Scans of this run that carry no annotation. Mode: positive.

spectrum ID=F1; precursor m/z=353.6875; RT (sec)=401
peak_mz	Abundance
254.1376	19
259.1369	36
272.1319	15
274.1399	17
277.2256	17
282.1508	19
287.1288	20
305.1390	21
312.6724	18
325.1089	15
330.6844	25
336.3272	52
337.1796	31
338.1765	23
338.6906	16
345.1802	15
349.1758	28
353.6907	100
END

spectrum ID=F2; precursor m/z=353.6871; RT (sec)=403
peak_mz	Abundance
250.1315	21
264.1913	21
274.1379	25
277.2287	21
288.1376	25
292.1704	28
293.2227	21
294.1779	24
297.1480	66
305.1411	26
312.1841	25
312.6721	20
319.1687	58
330.6924	22
331.1780	20
337.1794	57
344.6808	43
353.6916	100
END

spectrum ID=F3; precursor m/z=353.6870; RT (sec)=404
peak_mz	Abundance
189.0855	39
213.1114	31
231.0681	30
234.1139	46
259.1356	89
274.1353	34
281.2234	32
288.1411	43
297.1440	39
312.1831	29
314.6726	31
319.1663	84
320.1723	44
323.1459	29
336.3243	46
339.3320	36
353.6882	100
END

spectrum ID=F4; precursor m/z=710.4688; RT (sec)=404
peak_mz	Abundance
173.1280	8
201.1229	7
222.0855	4
245.1841	12
270.1420	12
288.1559	6
292.2253	100
293.2303	14
361.2464	34
362.2502	8
374.7119	6
379.2584	7
419.2463	6
420.2778	5
430.2675	19
431.2691	5
448.2801	16
449.2791	6
END

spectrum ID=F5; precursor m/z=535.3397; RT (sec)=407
peak_mz	Abundance
171.0764	9
178.0523	2
179.0349	15
188.0334	2
204.0318	7
221.0540	3
239.2386	7
256.2618	100
257.2657	19
280.2607	4
284.2378	3
298.2736	8
299.2737	3
388.2874	3
391.2919	4
398.2681	3
409.3036	5
441.2783	3
END

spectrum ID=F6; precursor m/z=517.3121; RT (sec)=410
peak_mz	Abundance
193.1199	16
211.1315	100
212.1324	13
212.1487	11
229.1435	66
247.1687	11
248.1133	9
256.2680	7
265.1915	9
287.1427	11
293.1688	10
293.2155	9
311.2172	12
339.1803	22
340.1713	9
357.1928	7
413.5061	7
479.2385	9
END

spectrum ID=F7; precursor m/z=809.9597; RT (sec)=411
peak_mz	Abundance
211.1335	3
229.1439	6
240.2411	3
353.6870	100
354.1889	29
354.6958	47
355.1939	37
355.7011	7
358.2899	5
457.2818	5
581.8233	57
582.3260	44
582.8294	75
583.3310	51
583.8333	33
584.3395	8
708.3795	5
750.4514	4
END

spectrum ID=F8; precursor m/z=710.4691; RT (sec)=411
peak_mz	Abundance
187.1064	14
231.1704	10
248.1110	6
256.1283	20
299.3451	7
306.2417	100
307.2480	15
318.2027	6
347.2724	5
365.1339	20
375.2628	26
376.2620	5
393.2732	13
413.1448	7
444.2861	17
462.2967	17
463.3004	6
562.3795	5
END

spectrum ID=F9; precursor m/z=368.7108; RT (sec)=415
peak_mz	Abundance
202.1308	12
205.1207	17
231.0684	15
240.1391	15
251.1584	13
294.1631	15
302.1992	15
302.6731	12
311.6779	38
312.1799	20
330.7186	21
345.7072	27
350.3385	38
359.7056	26
361.2179	12
368.7086	100
END

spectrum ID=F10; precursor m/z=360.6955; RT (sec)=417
peak_mz	Abundance
203.1793	11
227.0724	20
251.1350	11
253.1229	18
265.1427	12
266.1476	10
281.1602	10
295.1599	15
309.6756	12
319.1716	9
322.6828	10
323.1917	10
330.6916	11
331.2105	11
337.1822	34
337.6972	9
349.1683	10
360.6938	100
END

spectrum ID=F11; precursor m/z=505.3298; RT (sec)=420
peak_mz	Abundance
176.0477	8
179.0341	19
191.0496	11
204.0688	10
214.0509	8
234.0850	7
239.2360	7
256.2608	100
257.2668	17
258.2776	8
295.1109	10
297.3344	8
312.2289	7
322.3590	7
335.2474	9
371.2556	7
436.1789	7
501.1704	7
END

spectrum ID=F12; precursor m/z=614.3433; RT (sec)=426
peak_mz	Abundance
211.1329	100
225.0993	24
229.1426	80
255.2276	13
269.0897	84
270.0927	12
305.1191	17
316.1047	17
335.1366	34
351.1701	22
352.1718	12
353.1465	27
361.1172	54
362.1202	13
370.1795	14
379.1270	12
479.2116	29
480.2162	12
END

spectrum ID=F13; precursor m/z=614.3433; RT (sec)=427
peak_mz	Abundance
211.1328	90
229.1415	70
232.1340	19
255.2368	28
269.0921	100
315.1170	27
319.2237	30
335.1415	34
344.2685	26
347.2435	19
351.1729	23
353.1478	23
354.1542	20
354.6921	19
383.6841	19
417.2221	25
480.2457	21
608.3361	21
END

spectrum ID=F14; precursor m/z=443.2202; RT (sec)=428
peak_mz	Abundance
184.0417	42
198.0584	18
210.0567	86
211.0570	12
212.0557	10
228.0672	73
229.0705	9
230.0627	7
253.1978	5
254.1786	12
270.0807	5
272.0572	13
312.1251	8
313.1222	7
326.1421	6
382.2027	100
383.2204	9
384.1932	11
END

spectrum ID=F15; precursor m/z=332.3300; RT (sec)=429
peak_mz	Abundance
240.2677	100
241.2718	23
332.3288	74
END

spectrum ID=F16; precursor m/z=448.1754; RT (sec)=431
peak_mz	Abundance
177.0568	2
179.0140	3
191.1471	2
232.0421	7
233.0442	2
251.1593	3
254.0196	1
265.1329	2
273.0580	2
273.1458	2
350.2378	2
376.9451	2
383.8271	2
400.2707	2
404.1842	50
404.2607	2
405.1872	15
448.1750	100
END

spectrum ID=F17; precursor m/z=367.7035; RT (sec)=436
peak_mz	Abundance
239.1235	26
245.0447	20
266.2146	37
267.1515	20
273.2265	20
283.1759	41
284.2916	23
296.1644	45
300.0597	19
309.2076	21
310.6628	24
328.6842	21
344.6973	40
347.1977	48
352.6982	83
361.6931	31
365.2104	37
367.7067	100
END

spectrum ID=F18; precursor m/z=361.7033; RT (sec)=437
peak_mz	Abundance
173.1314	20
199.1417	13
200.2087	18
226.1219	16
233.1523	100
240.1917	21
256.2132	16
263.0973	17
268.1514	13
276.1565	30
304.6713	16
306.6921	16
319.1530	24
329.6924	29
338.7071	13
339.1970	26
344.2223	14
359.2011	14
END

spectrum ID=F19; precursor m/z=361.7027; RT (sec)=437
peak_mz	Abundance
173.1314	16
185.1265	11
216.0949	9
233.1509	100
234.1550	11
253.2878	11
255.2103	17
267.1636	9
275.1772	12
283.2083	14
299.3388	9
301.1393	10
304.1923	9
319.1492	9
338.7034	9
339.1894	20
351.1900	9
352.7010	9
END

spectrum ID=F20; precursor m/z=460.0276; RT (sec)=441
peak_mz	Abundance
191.0607	40
192.0652	10
201.0512	5
203.0610	8
219.0567	21
224.0214	5
231.0574	49
231.2235	6
233.0748	26
239.1497	7
247.0524	100
248.0542	16
262.0776	6
334.0574	4
368.2389	4
381.7274	5
457.2983	6
458.3935	5
END

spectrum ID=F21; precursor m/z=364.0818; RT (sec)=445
peak_mz	Abundance
166.9826	17
167.9927	14
183.0803	22
197.0920	13
203.1117	12
218.1890	35
236.2003	100
237.2026	26
259.1680	11
260.0181	69
261.0210	13
283.2617	20
286.0339	78
291.1125	11
336.3339	13
340.3244	24
340.8891	11
364.0818	100
END

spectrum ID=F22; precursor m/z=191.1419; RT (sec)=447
peak_mz	Abundance
175.1115	31
176.1148	12
189.0952	7
191.1407	100
END

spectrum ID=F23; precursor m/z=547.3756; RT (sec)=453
peak_mz	Abundance
179.0328	8
216.0673	8
218.0830	3
233.0929	7
239.2368	4
256.2623	100
257.2667	24
280.2621	3
283.2579	8
284.2400	5
298.2719	16
299.2850	4
308.2638	3
309.1483	3
340.2253	3
370.2748	3
388.2840	6
398.2735	3
END

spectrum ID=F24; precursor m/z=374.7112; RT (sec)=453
peak_mz	Abundance
185.1115	37
209.1138	42
230.0917	39
265.1488	45
266.2116	39
273.1743	44
278.2428	100
280.1717	47
283.2635	40
303.1713	56
317.2050	37
317.6800	77
322.6901	51
335.6900	40
336.7127	42
351.2046	40
365.2040	39
374.7085	71
END

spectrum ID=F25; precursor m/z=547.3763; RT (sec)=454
peak_mz	Abundance
179.0354	8
216.0696	6
233.0957	7
239.2364	10
256.2625	100
257.2674	27
263.1393	4
280.2571	2
284.2499	3
298.2719	9
308.2611	3
309.1491	4
312.2309	3
371.2602	3
372.2567	3
388.2877	10
389.2918	3
398.2696	6
END

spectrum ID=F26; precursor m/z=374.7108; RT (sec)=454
peak_mz	Abundance
181.0954	32
190.0966	29
224.1090	29
232.0235	29
250.0465	30
276.1391	44
293.0428	31
294.1476	46
296.1148	29
308.6709	46
317.6814	53
318.1657	32
351.7043	49
353.6889	57
354.2020	38
354.3067	27
372.2596	40
374.7107	100
END

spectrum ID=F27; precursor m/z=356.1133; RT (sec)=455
peak_mz	Abundance
179.9911	14
191.1465	15
193.0665	21
207.0757	19
218.0577	14
220.1552	20
238.1487	14
245.0232	19
265.0510	15
266.0609	55
269.1277	14
277.0454	14
300.0560	24
301.0607	26
322.1241	44
353.3505	28
354.3562	28
356.1096	100
END

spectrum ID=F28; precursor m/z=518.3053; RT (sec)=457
peak_mz	Abundance
188.1450	55
228.0988	28
229.1059	6
245.0385	6
254.1178	12
263.2440	6
310.1786	54
311.1856	27
312.1808	7
313.1591	12
332.1644	9
336.1886	7
359.1899	8
391.2012	11
414.2415	100
415.2425	33
416.2475	11
440.2487	9
END

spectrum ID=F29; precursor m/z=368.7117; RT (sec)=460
peak_mz	Abundance
228.0935	3
268.1664	5
268.2242	5
289.1716	7
292.1809	4
294.0763	3
311.6753	5
312.1703	4
313.7015	3
315.6719	3
324.2204	3
329.6823	6
336.7068	4
345.7035	3
352.1297	5
353.7124	4
366.2421	100
368.7128	15
END

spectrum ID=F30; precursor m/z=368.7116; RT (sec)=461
peak_mz	Abundance
185.0942	6
244.2104	7
245.0999	7
265.1668	7
268.2328	10
275.1752	7
303.1726	7
312.1723	18
312.6689	8
314.1734	7
331.6852	12
342.2554	8
349.2178	6
350.2155	10
359.7126	8
366.2415	100
366.3669	6
368.7101	17
END

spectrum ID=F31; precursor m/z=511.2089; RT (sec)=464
peak_mz	Abundance
191.1379	8
238.2554	8
251.1372	9
261.0157	8
271.0970	8
301.0620	7
302.2417	8
306.1944	10
345.0418	9
355.1956	9
377.1794	9
401.2599	7
405.2125	8
453.9456	9
502.2073	10
508.2709	7
508.3102	7
511.2128	100
END

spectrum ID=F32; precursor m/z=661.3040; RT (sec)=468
peak_mz	Abundance
239.0949	5
300.2600	5
305.2460	5
307.1976	5
362.2589	5
376.2789	7
410.2562	5
430.2440	5
455.1394	6
472.7718	5
478.7921	5
605.2402	19
614.3173	5
633.2941	6
649.5754	6
658.3607	10
659.4059	6
661.3077	100
END

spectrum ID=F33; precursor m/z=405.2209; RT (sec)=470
peak_mz	Abundance
168.0328	3
192.0906	7
192.1479	4
202.0797	5
205.0641	3
206.1116	5
212.1072	3
221.0910	3
223.1080	3
249.1284	100
250.1302	18
251.1365	4
259.1583	3
301.2018	4
302.0665	4
327.1728	90
328.1811	14
383.1897	3
END

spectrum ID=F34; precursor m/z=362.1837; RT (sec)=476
peak_mz	Abundance
207.0748	24
219.0791	12
234.1225	18
248.1119	38
257.1249	50
258.1969	16
267.0876	26
268.2982	15
281.3004	12
283.2571	24
285.1012	100
298.1595	23
303.1074	44
304.1143	20
307.1020	17
312.1447	22
360.3556	50
362.1875	49
END

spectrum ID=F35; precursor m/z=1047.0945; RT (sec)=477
peak_mz	Abundance
362.1844	100
362.6873	47
363.1854	12
363.6823	4
364.1803	4
END

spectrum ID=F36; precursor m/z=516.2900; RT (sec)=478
peak_mz	Abundance
211.1310	3
213.1226	3
255.1659	2
283.2645	7
306.1463	2
327.1774	2
328.1694	5
329.1371	16
330.1498	10
351.2757	3
412.2183	3
417.1270	2
434.2111	100
435.2132	32
436.2140	5
436.3229	3
437.9417	3
516.2896	24
END

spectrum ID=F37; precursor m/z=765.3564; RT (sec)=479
peak_mz	Abundance
275.2698	4
283.2633	37
284.2670	10
312.2979	3
313.3717	4
377.2027	4
455.1917	4
538.8331	3
591.5370	4
592.5582	5
691.8077	3
693.9893	4
707.3987	100
708.4045	32
708.6071	4
709.4058	9
762.3329	5
763.5540	4
END

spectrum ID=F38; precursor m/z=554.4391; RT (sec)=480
peak_mz	Abundance
175.1499	3
196.0085	3
219.1913	4
283.2639	19
284.2627	5
285.2675	5
302.1637	3
340.2654	3
340.3209	100
341.3190	24
342.3162	4
366.3435	7
370.0853	4
414.2254	4
465.2683	3
495.2535	3
537.2726	3
554.4318	7
END

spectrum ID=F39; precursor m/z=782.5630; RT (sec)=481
peak_mz	Abundance
188.1075	4
191.1387	6
206.0224	3
223.1703	6
239.1420	4
252.1571	3
261.2286	4
271.2442	3
298.1745	4
307.2616	100
308.2642	12
311.2943	9
351.2860	4
553.2810	3
554.0088	6
559.3513	4
665.3804	4
721.4288	4
END

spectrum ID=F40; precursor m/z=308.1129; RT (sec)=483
peak_mz	Abundance
166.9846	9
167.9909	72
168.9811	6
169.9883	16
179.9921	7
201.0213	10
202.0741	9
203.0809	12
203.1808	6
228.8335	3
231.0977	11
259.2522	10
260.2480	14
261.2498	6
289.1671	5
293.1912	7
293.9998	10
308.1113	100
END

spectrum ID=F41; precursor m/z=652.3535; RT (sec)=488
peak_mz	Abundance
205.1564	10
225.1308	17
268.1051	18
307.2608	14
350.1869	18
353.0155	15
393.0874	16
409.0814	18
434.2108	14
466.2270	11
467.2178	10
485.1117	13
541.1812	37
542.1788	15
548.2863	53
549.2893	12
597.2394	100
598.2404	34
END

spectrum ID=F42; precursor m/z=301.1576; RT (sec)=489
peak_mz	Abundance
178.0766	6
179.0846	3
181.0659	4
190.0765	3
194.0706	11
195.0761	7
195.1152	8
203.0897	4
204.0896	4
205.1001	6
208.0865	11
209.0917	5
223.1110	100
224.1151	22
282.3140	38
283.3189	6
299.3417	3
301.1564	29
END

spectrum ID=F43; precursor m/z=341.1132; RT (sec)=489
peak_mz	Abundance
175.1322	3
206.0990	5
225.0492	3
226.0549	16
259.0341	100
260.0355	19
261.0315	9
308.1327	2
322.3066	3
END

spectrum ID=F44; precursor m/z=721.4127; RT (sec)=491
peak_mz	Abundance
217.1341	3
245.2225	2
269.0768	3
421.2328	2
429.2139	3
551.5073	5
559.3376	3
577.5117	6
578.5153	5
605.3446	2
608.3756	3
627.3989	3
681.6617	3
692.9254	2
718.4446	6
719.4349	5
719.5002	3
721.4124	100
END

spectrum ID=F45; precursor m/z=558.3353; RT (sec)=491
peak_mz	Abundance
178.1653	4
188.1098	3
189.1583	3
239.1409	100
240.1449	30
241.1448	3
259.2385	15
265.1518	8
266.1608	3
299.3402	3
300.3405	3
307.1753	3
343.2047	88
344.2082	27
345.2188	5
385.2148	5
463.2634	3
464.2753	5
END

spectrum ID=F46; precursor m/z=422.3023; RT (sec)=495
peak_mz	Abundance
171.1374	9
172.1393	3
186.0959	2
192.9594	2
195.1134	2
204.0041	2
227.1143	3
262.0142	2
337.2065	2
357.3227	2
379.1204	2
382.3069	2
397.2240	2
404.1505	2
404.2921	59
405.2943	18
406.3144	2
422.3010	100
END

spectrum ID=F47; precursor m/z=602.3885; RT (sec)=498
peak_mz	Abundance
211.1267	13
225.0904	15
229.1396	16
230.1824	12
237.1264	13
239.1414	85
257.2462	10
263.1610	11
266.1441	11
357.1886	23
364.0768	14
413.2162	100
414.2201	30
431.2298	40
435.2617	11
498.1684	23
585.3697	90
586.3602	32
END

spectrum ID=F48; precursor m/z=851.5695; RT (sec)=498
peak_mz	Abundance
229.1409	3
266.1538	3
275.9815	3
283.2576	8
299.2549	14
311.3038	3
377.3219	2
453.3503	3
468.1397	3
469.1451	4
473.3473	3
525.9765	3
590.5179	3
614.2860	3
659.2809	4
807.9991	69
808.9998	16
851.5704	100
END

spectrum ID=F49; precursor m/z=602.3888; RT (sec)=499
peak_mz	Abundance
239.1402	60
240.1454	33
264.0801	12
339.0768	11
356.0964	16
357.1833	22
364.0810	22
406.1953	16
413.2161	100
414.2139	21
431.2184	17
432.2230	10
435.2415	20
450.2404	14
498.1610	13
585.3640	56
586.3665	37
600.5616	15
END

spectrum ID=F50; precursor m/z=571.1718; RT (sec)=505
peak_mz	Abundance
190.0953	4
207.0149	6
232.0394	5
250.0470	4
285.2651	7
315.1219	5
368.3488	14
369.3574	5
377.0484	9
399.0257	28
400.0333	14
401.0307	9
404.1850	37
405.1936	12
406.1866	5
569.3680	4
569.5366	16
571.1727	100
END

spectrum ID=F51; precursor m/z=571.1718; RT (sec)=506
peak_mz	Abundance
206.0072	4
232.0388	2
244.0072	2
314.2025	2
317.2503	2
331.2182	7
368.3506	5
377.0440	9
378.0464	6
378.1538	2
399.0257	29
400.0298	9
401.0243	7
404.1855	36
405.1860	6
406.1989	2
569.5281	25
571.1722	100
END

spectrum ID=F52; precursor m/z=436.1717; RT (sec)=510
peak_mz	Abundance
178.0745	5
205.1572	3
223.1116	12
224.1119	3
225.1243	4
254.0640	13
271.1512	4
280.0812	3
283.2628	9
301.0868	3
301.1566	13
332.1077	49
333.1108	15
334.1097	6
358.1240	72
359.1241	16
360.1183	6
436.1709	100
END

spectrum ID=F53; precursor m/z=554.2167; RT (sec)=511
peak_mz	Abundance
223.0610	8
225.0428	8
225.0964	3
226.0931	3
239.1421	100
240.1447	20
266.9985	4
281.0506	3
285.0104	9
299.0582	11
300.0603	4
316.0832	3
355.0694	12
356.0728	3
357.0633	3
498.1537	7
499.1545	4
554.2157	11
END

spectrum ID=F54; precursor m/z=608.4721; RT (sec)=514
peak_mz	Abundance
283.1524	2
309.2771	100
310.2810	11
311.2841	3
327.2256	9
439.1684	4
END

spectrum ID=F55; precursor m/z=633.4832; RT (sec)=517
peak_mz	Abundance
213.1593	21
254.0920	19
309.2776	100
310.2769	23
321.2499	20
349.2800	34
350.2595	24
350.2798	27
357.2770	45
367.2936	28
369.2742	22
376.2842	25
385.3017	68
386.3075	53
494.2656	25
597.4672	27
612.3981	17
633.4763	41
END

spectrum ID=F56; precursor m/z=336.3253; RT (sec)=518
peak_mz	Abundance
177.1629	5
180.2300	7
184.1664	6
191.1797	8
198.1889	14
210.1833	7
212.2274	6
219.2090	29
220.2174	9
237.2163	10
238.2183	8
252.1141	5
254.2534	21
255.2522	14
265.1625	6
266.2456	10
319.0554	6
336.3228	100
END

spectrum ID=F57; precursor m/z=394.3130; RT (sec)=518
peak_mz	Abundance
197.1308	13
211.1572	14
219.2106	32
225.1277	17
233.2287	16
247.1119	17
248.1413	19
263.1345	13
264.2301	17
267.2137	20
277.1980	25
295.2105	100
296.2057	23
336.3214	13
340.0832	26
340.2204	14
341.1844	12
381.2690	18
END

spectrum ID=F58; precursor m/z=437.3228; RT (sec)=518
peak_mz	Abundance
167.9918	5
171.0482	7
172.1154	6
191.1420	33
197.0174	9
197.1212	6
227.0979	9
249.1249	7
251.1776	5
255.1149	6
273.2221	8
288.7603	7
291.2296	7
305.1534	5
321.2414	6
325.2955	6
421.1894	7
437.3249	100
END

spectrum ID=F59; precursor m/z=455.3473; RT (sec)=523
peak_mz	Abundance
230.9602	17
231.1746	14
233.1865	12
246.0223	12
264.1685	13
270.0759	11
270.1396	12
271.2823	12
294.2110	12
402.0968	14
419.3232	13
437.3357	44
438.3418	22
438.4155	11
439.4222	11
452.5050	12
453.4747	12
455.3485	100
END

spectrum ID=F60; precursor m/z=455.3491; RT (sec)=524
peak_mz	Abundance
199.0584	12
209.1650	9
223.1298	9
227.1130	12
234.2088	11
238.2116	9
247.0940	9
255.2061	9
277.0573	8
289.0525	9
289.2187	10
293.2281	11
343.3042	9
355.2242	11
385.3229	10
416.3182	10
438.3984	9
455.3465	100
END

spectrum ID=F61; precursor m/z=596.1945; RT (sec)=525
peak_mz	Abundance
191.1411	48
192.1435	19
297.2783	16
298.2871	8
311.2957	7
312.2991	6
323.2031	9
338.2215	7
369.1798	6
383.2191	13
406.0503	10
446.0920	47
447.0920	11
448.0804	8
540.1282	24
541.1374	10
581.3326	5
596.1933	100
END

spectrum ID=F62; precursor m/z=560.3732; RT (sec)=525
peak_mz	Abundance
173.1294	100
185.1172	14
196.1172	13
209.0848	13
239.1496	17
248.2105	15
255.2108	22
278.1100	14
278.1860	21
279.1745	32
285.1772	16
311.2913	90
351.2122	15
375.0624	14
393.2128	14
480.1298	23
557.4022	31
558.4058	16
END

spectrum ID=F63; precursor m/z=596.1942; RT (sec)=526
peak_mz	Abundance
191.1438	34
223.0793	16
234.1579	14
251.0491	13
269.1723	14
298.3103	100
299.3144	38
311.2935	20
340.3201	14
381.2771	16
383.2167	18
407.2443	14
446.0882	75
453.3117	13
540.1366	40
541.1354	15
556.7916	14
596.1983	90
END

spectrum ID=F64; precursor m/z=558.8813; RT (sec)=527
peak_mz	Abundance
189.0897	4
196.1010	3
199.1497	5
224.1576	5
232.1333	3
244.1026	3
281.1331	4
311.2931	100
312.2984	16
355.3344	3
373.3125	3
375.1999	3
479.1154	3
499.9970	3
527.3409	3
556.2697	4
556.3149	7
556.4037	4
END

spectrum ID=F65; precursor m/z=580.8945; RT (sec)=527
peak_mz	Abundance
245.1102	5
252.1236	5
275.1046	6
292.9845	6
311.2943	58
312.2959	20
313.3028	6
339.2576	7
343.2047	6
368.3498	100
369.3616	19
384.2765	6
394.3589	7
396.1515	8
450.4195	7
569.3088	5
578.3769	5
578.4418	5
END

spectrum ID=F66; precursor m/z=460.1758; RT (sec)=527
peak_mz	Abundance
175.1090	3
195.0821	3
195.1134	3
207.0796	2
209.1311	28
210.1382	4
215.1422	8
222.1025	11
223.1084	4
237.1266	100
238.1298	12
293.1893	24
294.1961	5
300.0480	5
356.1126	34
357.1145	13
404.1038	4
460.1724	7
END

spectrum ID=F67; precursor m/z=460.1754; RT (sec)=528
peak_mz	Abundance
195.1175	3
207.0773	4
209.0964	2
209.1326	9
210.1364	3
215.1429	6
222.1021	7
237.1256	100
238.1309	15
279.1692	4
293.1897	33
294.1962	2
300.0504	6
356.1115	26
357.1140	5
358.1154	4
404.1124	6
460.1761	6
END

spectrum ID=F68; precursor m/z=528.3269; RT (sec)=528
peak_mz	Abundance
181.1168	18
193.1181	17
211.0643	23
216.0457	15
220.0919	13
237.1272	47
243.2525	13
261.1591	14
282.2776	16
311.2943	100
311.3604	14
312.2992	22
316.0826	18
325.0120	13
362.0563	14
362.2414	17
398.3256	14
525.2988	13
END

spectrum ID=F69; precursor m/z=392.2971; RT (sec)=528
peak_mz	Abundance
195.1188	100
196.1219	13
206.1659	10
208.1647	10
209.1351	68
210.1340	12
211.1338	18
220.0945	13
249.1687	13
265.1995	9
275.1819	12
293.1839	14
294.1970	27
311.3229	14
312.1378	10
334.1288	10
360.2853	11
375.1735	11
END

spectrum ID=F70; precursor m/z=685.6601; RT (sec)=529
peak_mz	Abundance
242.2492	18
243.2495	4
245.2229	3
324.3237	100
325.3299	23
326.3338	4
362.3408	74
363.3437	20
END

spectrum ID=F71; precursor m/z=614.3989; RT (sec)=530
peak_mz	Abundance
191.1408	51
215.1775	11
239.1425	100
239.1912	8
240.1440	32
265.1532	16
289.1714	8
295.2056	65
295.2488	11
321.2303	8
343.2045	61
385.2138	8
399.2680	71
400.2684	24
447.2651	24
447.2999	8
519.3267	12
526.3243	9
END

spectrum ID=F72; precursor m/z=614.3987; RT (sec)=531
peak_mz	Abundance
173.1353	19
191.1426	86
192.1403	20
239.1418	70
240.1530	22
295.2032	56
296.2043	30
321.2473	31
333.2885	18
343.2034	100
344.2077	41
352.2848	24
357.2711	34
399.2637	27
400.2758	19
447.2696	99
448.2665	26
594.9816	21
END

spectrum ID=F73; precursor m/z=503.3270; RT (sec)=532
peak_mz	Abundance
191.1427	8
225.0454	7
251.0457	100
252.0483	6
257.0179	5
259.0199	4
275.0822	4
362.3410	4
370.2714	4
373.2102	4
377.1828	4
377.4621	5
378.1894	4
424.0006	12
474.3322	4
485.3357	9
500.3965	4
501.3183	76
END

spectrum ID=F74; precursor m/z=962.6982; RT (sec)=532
peak_mz	Abundance
183.0106	8
211.1497	7
251.1173	9
296.2056	8
296.2906	7
311.2947	100
342.2308	8
363.2371	8
385.3224	9
461.3693	8
498.1432	9
609.3350	7
633.4767	8
681.5654	9
705.4199	8
819.3819	8
960.5438	13
962.7036	12
END

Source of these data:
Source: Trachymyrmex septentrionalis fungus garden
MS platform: maXis
Method: C18 reversed phase, ESI, maXis Q-TOF
Extract: dichloromethane/methanol
Material: fungus garden
Data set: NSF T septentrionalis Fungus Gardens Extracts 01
